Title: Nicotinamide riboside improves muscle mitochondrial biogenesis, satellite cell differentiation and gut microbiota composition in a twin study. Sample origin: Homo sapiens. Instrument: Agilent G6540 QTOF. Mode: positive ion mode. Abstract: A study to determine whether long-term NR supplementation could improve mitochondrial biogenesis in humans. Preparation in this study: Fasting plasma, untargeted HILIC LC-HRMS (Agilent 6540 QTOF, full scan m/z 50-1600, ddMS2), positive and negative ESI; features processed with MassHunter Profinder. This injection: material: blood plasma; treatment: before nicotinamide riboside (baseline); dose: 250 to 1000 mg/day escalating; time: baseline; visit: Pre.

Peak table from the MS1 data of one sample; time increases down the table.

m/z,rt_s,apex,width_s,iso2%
366.909,477,1.3e3,2,-
263.087,477,1.2e3,4,-
122.054,477,1.2e3,13,-
675.676,477,9.5e2,4,-
284.915,477,8.2e2,2,-
202.997,477,5.8e2,7,-
227.172,477,5.3e2,9,-
276.963,477,4.7e2,3,-
558.766,477,4.7e2,2,-
105.954,478,1.3e3,9,-
142.938,478,7.5e2,9,-
484.799,478,6.9e2,4,-
162.113,478,4.6e2,7,-
59.060,478,4.5e2,5,-
486.858,478,4.4e2,2,-
234.947,478,1.2e3,7,-
199.129,478,7.3e2,28,-
313.870,478,5.3e2,5,-
297.896,478,4.2e2,3,-
664.457,479,9.4e2,18,-
708.505,479,5.8e2,7,-
226.181,479,5.1e2,18,-
147.077,479,4.4e2,9,-
90.935,479,4.2e2,5,-
383.399,480,1.7e3,43,-
244.191,480,1.1e3,23,-
229.197,480,6.1e2,6,-
237.233,480,7.4e2,13,-
336.320,480,5.6e2,6,-
527.434,480,4.3e2,45,-
584.471,481,5.5e2,24,-
112.039,482,5.4e2,19,-
165.111,483,5.2e2,9,-
384.403,483,4.5e2,7,-
513.418,483,4.0e2,7,-
149.023,483,8.8e2,13,-
152.118,484,7.9e2,34,-
143.117,484,5.8e2,11,-
234.951,484,4.7e2,2,-
182.985,484,1.1e3,9,-
393.288,484,4.3e2,7,-
340.260,484,3.9e2,3,-
218.975,485,8.5e2,12,-
193.142,485,7.9e2,10,-
540.440,485,6.1e2,6,-
428.339,485,5.3e2,11,-
325.202,485,4.4e2,23,-
208.132,486,7.8e2,11,-
377.326,486,4.5e2,11,-
439.378,487,6.7e2,8,-
256.948,487,5.3e2,10,-
157.171,487,4.9e2,12,-
496.421,488,8.7e2,26,-
413.267,488,6.2e2,6,-
208.136,488,6.1e2,7,-
453.890,488,4.7e2,5,-
171.006,488,4.1e2,8,-
64.016,488,2.2e3,7,-
84.959,488,2.1e3,6,-
604.790,488,1.2e3,4,-
578.792,488,1.1e3,5,-
516.820,488,6.7e2,7,-
380.337,488,6.3e2,17,-
140.917,488,6.3e2,4,-
296.972,488,4.7e2,3,-
79.989,488,4.3e2,4,-
489.860,488,4.2e2,4,-
375.874,488,4.1e2,4,-
318.876,489,2.2e3,6,-
188.917,489,8.3e2,3,-
542.822,489,7.2e2,4,-
227.171,489,6.1e2,5,-
259.937,489,5.4e2,4,-
322.286,489,5.3e2,15,-
199.133,489,5.1e2,7,-
364.958,489,4.8e2,10,-
181.132,489,4.0e2,4,-
682.753,489,5.4e2,6,-
429.240,489,4.1e2,4,-
359.902,490,1.7e3,9,-
483.408,490,5.7e2,15,-
412.862,490,5.6e2,5,-
126.989,490,5.5e2,6,-
646.778,490,5.2e2,4,-
620.780,490,4.4e2,9,-
323.932,491,1.3e3,15,-
214.253,491,4.6e2,7,-
282.906,492,1.2e3,17,-
571.458,492,4.1e2,8,-
386.863,492,8.0e2,9,-
245.916,492,4.9e2,9,-
111.055,492,4.8e2,8,-
307.913,493,6.5e2,12,-
316.321,494,6.8e2,9,-
105.041,494,4.4e2,10,-
235.000,494,1.2e3,24,-
225.131,494,5.6e2,13,-
149.024,494,5.5e2,6,-
377.325,494,4.1e2,6,-
427.892,495,6.0e2,13,-
435.320,495,1.2e3,4,-
152.947,496,7.7e2,24,-
213.194,497,4.5e2,4,-
193.974,497,8.3e2,15,-
271.917,497,7.1e2,18,-
123.085,498,8.1e2,16,-
227.175,499,6.0e2,10,-
308.295,499,5.9e2,9,-
565.566,499,5.0e2,31,-
151.035,499,4.9e2,9,-
165.112,499,4.6e2,17,-
340.352,499,4.0e2,13,-
218.980,499,8.6e2,7,-
199.133,499,5.8e2,5,-
679.511,499,3.9e2,19,-
336.321,500,6.3e2,5,-
540.447,500,6.2e2,15,-
114.066,500,4.4e2,7,-
377.327,501,4.3e2,4,-
203.063,502,7.8e2,3,-
199.128,503,7.1e2,4,-
424.985,503,7.0e2,2,-
708.508,503,6.6e2,86,-
462.933,503,6.2e2,3,-
658.506,503,4.2e2,8,-
378.980,504,1.6e3,4,-
503.960,504,1.2e3,4,-
226.159,504,6.5e2,14,-
587.912,504,5.1e2,4,-
166.122,504,4.1e2,6,-
193.144,505,6.6e2,5,-
237.234,505,6.2e2,5,-
225.133,505,5.4e2,8,-
428.334,505,4.9e2,4,-
476.954,505,4.1e2,3,-
385.347,505,4.0e2,5,-
413.265,505,5.2e2,6,-
251.185,505,4.9e2,13,-
131.163,505,4.6e2,4,-
239.080,506,5.2e2,6,-
210.161,506,4.1e2,10,-
177.955,507,5.3e2,6,-
340.351,509,4.1e2,15,-
112.039,510,6.5e2,9,-
199.133,510,6.1e2,10,-
211.003,510,3.9e2,11,-
151.035,510,6.2e2,10,-
428.335,510,5.9e2,10,-
584.472,510,5.1e2,9,-
364.339,511,6.4e2,15,-
394.165,511,8.4e2,19,-
222.112,512,9.2e2,36,-
229.198,513,4.4e2,12,-
378.322,513,4.3e2,4,-
123.055,513,7.9e2,3,-
226.180,513,4.4e2,13,-
323.930,513,4.3e2,10,-
393.291,513,4.2e2,3,-
157.133,513,3.9e2,11,-
439.381,514,5.9e2,27,-
212.142,514,6.2e2,9,-
336.324,515,7.4e2,14,-
111.056,515,5.2e2,6,-
226.158,516,5.9e2,3,-
413.266,516,4.4e2,6,-
103.050,516,5.9e2,14,-
227.173,516,5.6e2,7,-
325.203,517,5.9e2,7,-
358.366,517,5.4e2,12,-
273.255,518,4.4e2,7,-
143.116,518,4.2e2,2,-
114.091,519,5.2e2,7,-
225.131,521,6.8e2,8,-
369.383,521,4.6e2,22,-
346.008,521,4.5e2,10,-
218.977,521,4.3e2,4,-
483.407,521,5.6e2,5,-
227.178,521,4.4e2,4,-
165.112,522,5.5e2,15,-
211.003,522,4.1e2,6,-
394.168,522,6.3e2,4,-
316.321,522,5.7e2,7,-
358.366,522,4.6e2,6,-
272.233,523,5.3e2,34,-
111.055,523,5.0e2,10,-
325.200,524,5.2e2,9,-
218.981,524,5.5e2,3,-
239.083,524,4.6e2,9,-
90.935,524,4.3e2,18,-
137.071,524,4.2e2,7,-
322.284,525,4.8e2,17,-
308.290,525,3.9e2,5,-
195.187,525,4.9e2,9,-
393.291,525,4.9e2,12,-
166.122,526,4.8e2,9,-
439.377,526,4.4e2,12,-
272.230,527,4.0e2,7,-
780.635,527,5.2e2,27,-
312.362,528,1.2e3,15,-
276.196,528,1.0e3,19,-
